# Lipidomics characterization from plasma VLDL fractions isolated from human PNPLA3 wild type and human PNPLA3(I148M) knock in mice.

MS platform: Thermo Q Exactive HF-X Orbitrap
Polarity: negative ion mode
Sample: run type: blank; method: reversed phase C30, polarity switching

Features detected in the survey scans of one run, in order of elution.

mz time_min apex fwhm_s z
608.608 17.14 1.1e5 15 -
649.651 17.14 1.0e5 16 -
239.129 17.14 9.8e4 25 -
703.592 17.16 1.7e5 8 -
526.454 17.16 1.1e5 15 -
983.840 17.17 1.2e5 5 1
581.513 17.17 9.1e4 11 -
264.934 17.17 9.1e4 6 -
344.091 17.17 8.2e4 10 -
401.088 17.19 1.0e5 10 -
1065.994 17.19 8.8e4 16 -
230.042 17.19 8.7e4 10 -
624.860 17.20 1.1e5 44 -
483.470 17.22 1.0e5 11 -
301.115 17.22 1.0e5 22 -
224.999 17.22 1.0e5 16 -
440.420 17.22 8.9e4 36 -
249.120 17.23 1.0e5 9 -
582.882 17.25 1.1e5 7 -
569.540 17.25 1.0e5 5 -
1667.960 17.26 1.4e5 71 -
280.090 17.26 1.1e5 38 -
1633.947 17.29 2.8e5 14 -
202.918 17.29 1.4e5 38 -
493.463 17.29 1.3e5 90 -
1933.926 17.29 1.3e5 11 -
218.078 17.29 9.2e4 14 -
579.460 17.29 8.9e4 14 -
356.901 17.29 8.9e4 10 -
209.045 17.29 8.7e4 30 -
399.960 17.30 1.1e5 19 -
249.220 17.32 1.9e5 47 -
663.667 17.32 1.2e5 17 -
772.958 17.32 1.2e5 19 -
458.895 17.32 1.2e5 8 -
513.479 17.32 1.1e5 15 -
737.583 17.32 1.1e5 33 -
466.945 17.32 1.0e5 13 -
724.690 17.32 9.3e4 12 -
342.053 17.33 1.6e5 51 -
550.945 17.33 1.3e5 41 -
1734.948 17.33 1.2e5 8 -
636.639 17.33 9.9e4 4 -
763.605 17.33 9.7e4 8 -
589.531 17.33 9.6e4 4 -
262.990 17.33 9.4e4 10 -
301.525 17.33 9.1e4 11 -
642.807 17.33 9.1e4 9 -
285.909 17.33 8.2e4 7 -
232.932 17.35 1.1e5 16 -
576.882 17.35 8.8e4 10 -
503.411 17.35 8.7e4 14 -
1966.931 17.36 1.2e5 19 -
204.940 17.36 9.9e4 17 -
607.525 17.38 1.6e5 51 -
249.118 17.38 1.1e5 23 -
581.513 17.38 1.1e5 4 -
243.060 17.38 1.1e5 32 -
384.083 17.38 9.0e4 8 -
250.964 17.41 1.1e5 11 -
472.936 17.41 1.0e5 13 -
208.073 17.41 1.0e5 19 -
249.213 17.42 2.8e5 24 -
250.160 17.42 1.1e5 10 -
540.471 17.42 1.0e5 9 -
537.491 17.42 1.0e5 8 -
515.457 17.42 9.7e4 11 -
522.911 17.42 9.4e4 10 -
313.047 17.42 9.1e4 17 -
558.503 17.42 9.0e4 17 -
248.945 17.43 2.9e5 11 -
247.795 17.43 1.0e5 13 -
294.179 17.43 9.2e4 9 -
1405.946 17.43 8.6e4 7 -
840.946 17.45 1.1e5 14 -
443.373 17.45 9.7e4 25 -
457.167 17.45 8.4e4 8 -
589.532 17.46 1.0e5 12 -
230.041 17.46 9.5e4 10 -
1095.853 17.46 8.6e4 17 -
230.098 17.48 1.1e5 68 -
549.526 17.48 1.1e5 16 -
362.941 17.48 1.1e5 16 -
852.964 17.48 9.9e4 7 -
669.492 17.49 1.3e5 38 -
238.008 17.49 1.0e5 12 -
1634.950 17.49 1.0e5 10 -
543.028 17.49 9.1e4 9 -
401.088 17.51 1.4e5 13 -
608.608 17.51 9.7e4 15 -
705.577 17.51 9.3e4 4 -
250.981 17.52 1.4e5 48 -
637.592 17.52 1.2e5 10 -
317.097 17.52 1.2e5 21 -
216.118 17.55 1.3e5 23 -
487.426 17.55 1.1e5 19 -
466.945 17.55 8.2e4 6 -
677.683 17.57 1.1e5 10 -
527.493 17.57 9.5e4 28 -
751.718 17.58 1.1e5 9 -
